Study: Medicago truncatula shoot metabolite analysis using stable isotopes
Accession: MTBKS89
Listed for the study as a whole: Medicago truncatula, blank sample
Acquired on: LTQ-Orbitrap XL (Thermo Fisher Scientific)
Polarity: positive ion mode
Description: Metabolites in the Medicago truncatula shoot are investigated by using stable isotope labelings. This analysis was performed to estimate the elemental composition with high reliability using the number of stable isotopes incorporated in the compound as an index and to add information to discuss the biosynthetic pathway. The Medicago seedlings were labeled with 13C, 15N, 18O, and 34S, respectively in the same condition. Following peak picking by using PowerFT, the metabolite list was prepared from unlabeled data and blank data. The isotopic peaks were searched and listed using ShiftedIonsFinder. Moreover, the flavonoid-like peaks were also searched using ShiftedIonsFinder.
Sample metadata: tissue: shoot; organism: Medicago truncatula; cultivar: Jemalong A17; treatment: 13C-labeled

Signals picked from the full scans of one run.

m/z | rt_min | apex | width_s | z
156.070 | 10.23 | 3.3e5 | 5 | -
260.144 | 10.23 | 3.2e5 | 7 | -
314.111 | 10.23 | 2.5e5 | 7 | -
261.147 | 10.23 | 2.1e5 | 11 | -
259.140 | 10.23 | 1.9e5 | 7 | -
265.099 | 10.23 | 1.6e5 | 5 | -
246.127 | 10.23 | 1.6e5 | 5 | -
267.106 | 10.23 | 1.6e5 | 5 | -
243.117 | 10.23 | 1.6e5 | 5 | -
268.109 | 10.23 | 1.6e5 | 5 | -
245.124 | 10.23 | 1.5e5 | 5 | -
292.170 | 10.26 | 4.8e5 | 30 | 1
154.061 | 10.26 | 2.6e5 | 7 | -
275.144 | 10.26 | 1.9e5 | 28 | -
274.140 | 10.26 | 1.6e5 | 30 | -
291.167 | 10.29 | 4.3e5 | 28 | -
290.163 | 10.29 | 2.2e5 | 30 | -
137.074 | 10.33 | 5.4e5 | 26 | -
296.122 | 10.33 | 2.8e5 | 39 | -
238.075 | 10.33 | 1.6e5 | 11 | -
241.085 | 10.33 | 1.2e5 | 12 | -
297.126 | 10.37 | 3.3e5 | 43 | -
295.119 | 10.37 | 1.6e5 | 39 | -
320.201 | 10.40 | 5.9e5 | 38 | 1
319.198 | 10.40 | 5.4e5 | 38 | -
318.195 | 10.40 | 2.6e5 | 38 | -
325.191 | 10.40 | 1.5e5 | 11 | -
326.194 | 10.40 | 1.5e5 | 13 | -
124.039 | 10.44 | 1.2e5 | 15 | 1
137.074 | 10.76 | 4.9e5 | 15 | -
219.030 | 10.76 | 2.4e5 | 19 | -
213.071 | 10.76 | 1.9e5 | 19 | -
215.078 | 10.79 | 5.2e5 | 19 | -
216.081 | 10.79 | 5.2e5 | 19 | -
221.037 | 10.79 | 3.8e5 | 19 | -
220.033 | 10.79 | 3.8e5 | 19 | -
214.075 | 10.79 | 3.5e5 | 15 | -
212.068 | 10.79 | 1.7e5 | 15 | -
199.055 | 10.79 | 1.3e5 | 19 | -
218.027 | 10.79 | 1.3e5 | 19 | -
